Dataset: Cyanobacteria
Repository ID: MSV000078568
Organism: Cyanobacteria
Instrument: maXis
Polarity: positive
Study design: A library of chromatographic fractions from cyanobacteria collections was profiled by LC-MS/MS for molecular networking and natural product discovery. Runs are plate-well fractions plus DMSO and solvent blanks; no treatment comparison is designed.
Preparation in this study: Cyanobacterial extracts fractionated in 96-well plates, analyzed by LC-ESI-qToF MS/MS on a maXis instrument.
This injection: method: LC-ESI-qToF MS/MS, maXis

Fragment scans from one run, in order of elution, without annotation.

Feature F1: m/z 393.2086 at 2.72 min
mass/charge | height
---: | ---:
149.0246 | 16
194.0547 | 6
195.1013 | 5
197.0047 | 5
201.0593 | 6
245.0905 | 6
283.1386 | 5
301.9186 | 5
313.9572 | 5
316.9762 | 6
335.1200 | 5
341.4015 | 5
350.0201 | 5
393.2104 | 100

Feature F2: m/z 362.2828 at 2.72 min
mass/charge | height
---: | ---:
96.9239 | 7
111.1277 | 7
130.0813 | 8
171.0495 | 8
177.1870 | 9
194.9012 | 7
206.1685 | 7
283.0700 | 7
290.8820 | 7
297.9096 | 7
329.0918 | 7
329.8034 | 7
360.2623 | 32
362.2804 | 100

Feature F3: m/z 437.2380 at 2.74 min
mass/charge | height
---: | ---:
151.0446 | 12
176.9830 | 8
203.1219 | 9
213.1105 | 9
227.2252 | 9
274.9450 | 10
352.8820 | 10
361.0381 | 9
362.2737 | 9
381.3327 | 8
422.8291 | 9
434.1796 | 8
434.2653 | 11
437.2381 | 100

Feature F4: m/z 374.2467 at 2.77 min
mass/charge | height
---: | ---:
112.0843 | 10
145.0630 | 11
176.9909 | 10
188.0820 | 9
221.1193 | 9
259.2101 | 18
265.9604 | 10
288.2021 | 13
293.0482 | 11
293.1641 | 10
294.9423 | 10
305.2122 | 10
360.2783 | 10
374.2461 | 100

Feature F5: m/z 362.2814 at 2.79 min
mass/charge | height
---: | ---:
201.1607 | 3
314.2556 | 3
360.2661 | 54
362.2806 | 100

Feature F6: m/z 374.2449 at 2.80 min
mass/charge | height
---: | ---:
104.1042 | 10
173.1040 | 11
188.1528 | 9
194.1618 | 14
245.0653 | 8
263.0372 | 8
298.9170 | 9
300.0468 | 11
303.1981 | 9
333.0757 | 8
359.2604 | 13
371.2595 | 9
372.2216 | 9
374.2452 | 100

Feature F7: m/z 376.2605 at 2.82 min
mass/charge | height
---: | ---:
152.0638 | 6
177.0597 | 7
194.1628 | 25
234.9251 | 6
274.1919 | 6
280.1989 | 6
289.2141 | 6
303.1896 | 8
330.2560 | 6
346.2518 | 6
360.2644 | 7
361.2707 | 7
374.2441 | 83
376.2613 | 100

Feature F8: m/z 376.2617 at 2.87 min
mass/charge | height
---: | ---:
152.1251 | 5
194.1645 | 5
195.1706 | 5
227.1499 | 4
259.2054 | 6
279.1877 | 5
301.0544 | 4
312.2559 | 4
316.2548 | 5
328.2369 | 4
332.2627 | 5
333.2750 | 4
374.2443 | 68
376.2599 | 100

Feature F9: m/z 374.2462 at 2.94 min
mass/charge | height
---: | ---:
163.1112 | 1
194.1639 | 7
195.0968 | 1
195.1706 | 1
241.1271 | 1
285.1022 | 1
294.2004 | 1
294.9519 | 1
313.1388 | 1
330.2488 | 2
355.1182 | 1
357.2466 | 1
372.2329 | 1
374.2451 | 100

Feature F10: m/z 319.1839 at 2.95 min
mass/charge | height
---: | ---:
131.9513 | 9
189.1367 | 9
216.9362 | 9
240.9867 | 8
241.1025 | 100
242.1089 | 22
253.9239 | 9
259.1167 | 9
279.0452 | 8
281.1338 | 9
287.0278 | 10
288.1585 | 8
291.1869 | 9
319.1816 | 23

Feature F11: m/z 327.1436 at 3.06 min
mass/charge | height
---: | ---:
149.1301 | 6
180.9811 | 6
213.0738 | 10
249.1073 | 9
249.1432 | 9
251.0679 | 6
262.0789 | 7
263.0884 | 6
273.9221 | 7
289.6943 | 6
308.0986 | 6
325.1568 | 13
325.2026 | 9
327.1416 | 100

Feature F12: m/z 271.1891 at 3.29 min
mass/charge | height
---: | ---:
76.9915 | 8
135.0838 | 9
145.0485 | 7
147.0811 | 7
153.9619 | 7
160.0669 | 9
175.1104 | 9
195.1122 | 7
203.1047 | 7
229.1297 | 7
235.0345 | 7
246.0665 | 8
258.7294 | 7
271.1873 | 100
